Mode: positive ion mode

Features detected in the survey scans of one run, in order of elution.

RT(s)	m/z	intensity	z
895	419.339	5.9e1	-
895	398.374	5.2e1	-
895	265.260	4.8e1	-
895	499.403	4.7e1	-
896	541.446	6.2e1	-
896	631.590	6.2e1	-
896	601.529	6.1e1	-
896	115.971	4.5e1	-
896	639.285	4.4e1	-
896	635.627	6.9e1	-
896	527.434	6.2e1	-
896	472.492	4.2e1	-
897	455.444	1.2e2	-
897	141.989	1.2e2	-
897	517.463	1.1e2	-
897	540.450	1.0e2	-
897	428.427	9.4e1	-
897	447.374	7.3e1	-
897	472.398	7.1e1	-
897	672.633	6.9e1	-
897	596.510	5.7e1	-
897	686.537	5.5e1	-
897	145.960	4.9e1	-
897	471.375	4.8e1	-
897	442.445	1.6e2	-
897	598.541	9.2e1	-
897	581.586	9.1e1	-
897	545.488	8.7e1	-
897	440.358	7.9e1	-
897	437.393	7.6e1	-
897	485.488	7.2e1	-
897	471.486	6.9e1	-
897	284.300	4.4e1	-
897	286.915	3.9e1	-
898	528.441	2.0e2	-
898	498.408	9.0e1	-
898	595.596	8.3e1	-
898	141.965	8.1e1	-
898	644.618	7.4e1	-
898	647.622	5.4e1	-
898	583.602	4.8e1	-
898	686.652	4.4e1	-
898	400.396	4.4e1	-
898	556.475	1.5e2	-
898	410.369	1.4e2	-
898	531.472	1.1e2	-
898	623.625	7.7e1	-
898	485.390	7.5e1	-
898	515.436	7.3e1	-
898	568.478	5.9e1	-
898	458.373	5.4e1	-
899	526.438	1.4e2	-
899	591.569	9.3e1	-
899	435.377	8.2e1	-
899	670.621	7.1e1	-
899	461.388	6.9e1	-
899	411.371	6.7e1	-
899	617.592	5.6e1	-
899	661.650	4.5e1	-
899	431.339	4.5e1	-
899	503.449	1.1e2	-
899	427.405	6.6e1	-
899	433.365	6.5e1	-
899	409.363	6.2e1	-
899	407.344	5.5e1	-
899	631.602	5.3e1	-
899	682.615	4.4e1	-
899	702.695	4.1e1	-
900	537.518	1.2e2	-
900	650.654	8.4e1	-
900	543.475	7.1e1	-
900	635.637	6.7e1	-
900	658.627	6.4e1	-
900	145.965	6.0e1	-
900	637.648	5.8e1	-
900	619.600	7.8e1	-
900	601.549	6.8e1	-
901	423.366	9.4e1	-
901	623.648	9.0e1	-
901	485.496	7.8e1	-
901	664.667	6.8e1	-
901	391.293	6.7e1	-
901	609.624	6.5e1	-
901	582.488	6.4e1	-
901	335.281	6.2e1	-
901	444.361	5.1e1	-
901	542.575	4.3e1	-
901	418.347	4.0e1	-
901	624.631	1.3e2	-
901	511.499	1.2e2	-
901	569.590	5.9e1	-
901	610.530	4.6e1	-
902	623.628	1.0e2	-
902	412.397	8.7e1	-
902	682.631	4.7e1	-
902	597.623	4.5e1	-
902	381.335	4.0e1	-
902	422.378	1.1e2	-
902	439.405	9.0e1	-
902	515.443	8.2e1	-
902	113.970	5.7e1	-
902	643.596	5.2e1	-
903	584.517	1.3e2	-
903	669.259	1.1e2	1
903	141.990	1.1e2	-
903	557.482	9.0e1	-
903	654.273	6.9e1	-
903	655.271	5.5e1	-
903	406.344	4.6e1	-
903	790.605	4.2e1	-
903	622.624	1.8e2	-
903	628.568	1.2e2	-
903	445.350	7.5e1	-
903	144.991	7.0e1	-
903	379.313	6.3e1	-
903	500.520	5.1e1	-
903	286.915	4.4e1	-
904	408.368	8.3e1	-
904	619.259	7.9e1	-
904	472.489	7.0e1	-
904	677.194	2.0e2	-
904	653.267	1.4e2	-
904	488.431	1.4e2	-
904	1240.522	1.2e2	-
904	581.580	1.1e2	-
904	679.193	1.0e2	1
904	411.369	9.4e1	-
904	471.482	8.7e1	-
904	635.625	7.4e1	-
904	676.664	7.0e1	-
904	398.375	6.5e1	-
904	583.600	6.1e1	-
904	625.657	5.9e1	-
904	313.913	5.6e1	-
904	459.361	5.6e1	-
904	635.258	5.3e1	-
904	659.235	4.6e1	-
904	453.786	4.3e1	-
905	653.259	1.3e2	-
905	243.892	1.0e2	-
905	626.576	9.7e1	-
905	658.514	9.2e1	-
905	501.421	8.3e1	-
905	457.464	8.0e1	-
905	446.379	6.8e1	-
905	703.263	4.7e1	-
905	183.972	4.7e1	-
905	401.292	4.6e1	-
905	399.371	4.2e1	-
905	614.527	1.8e2	-
905	637.270	1.1e2	-
905	559.507	1.1e2	-
905	605.585	1.0e2	-
905	571.493	8.3e1	-
905	473.394	6.8e1	-
905	541.550	6.6e1	-
905	687.255	6.2e1	-
905	354.313	5.7e1	-
905	485.393	5.5e1	-
905	685.256	5.4e1	-
905	675.202	5.1e1	-
906	620.613	2.0e2	-
906	450.413	1.8e2	-
906	643.260	1.3e2	1
906	428.431	1.1e2	-
906	575.534	9.2e1	-
906	475.412	8.8e1	-
906	439.414	7.9e1	-
906	671.274	7.5e1	-
906	676.197	7.1e1	-
906	687.267	6.8e1	-
906	627.567	5.4e1	-
906	223.997	1.5e2	-
906	630.590	1.2e2	-
906	451.412	1.0e2	-
906	557.490	8.7e1	-
906	553.561	8.6e1	-
906	597.612	7.0e1	-
906	615.559	6.2e1	-
906	659.520	4.9e1	-
906	157.000	4.5e1	-
906	673.650	4.3e1	-
906	393.318	4.2e1	-
907	624.643	1.3e2	-
907	568.490	9.2e1	-
907	115.971	8.5e1	-
907	391.291	7.9e1	-
907	514.532	6.6e1	-
907	472.495	5.9e1	-
907	438.407	2.1e2	-
907	142.999	6.7e1	-
907	313.279	6.1e1	-
907	443.348	5.8e1	-
907	382.345	5.5e1	-
907	641.583	5.5e1	-
907	678.683	5.2e1	-
907	406.354	4.9e1	-
908	746.531	1.4e2	-
908	486.409	9.4e1	-
908	554.456	9.3e1	-
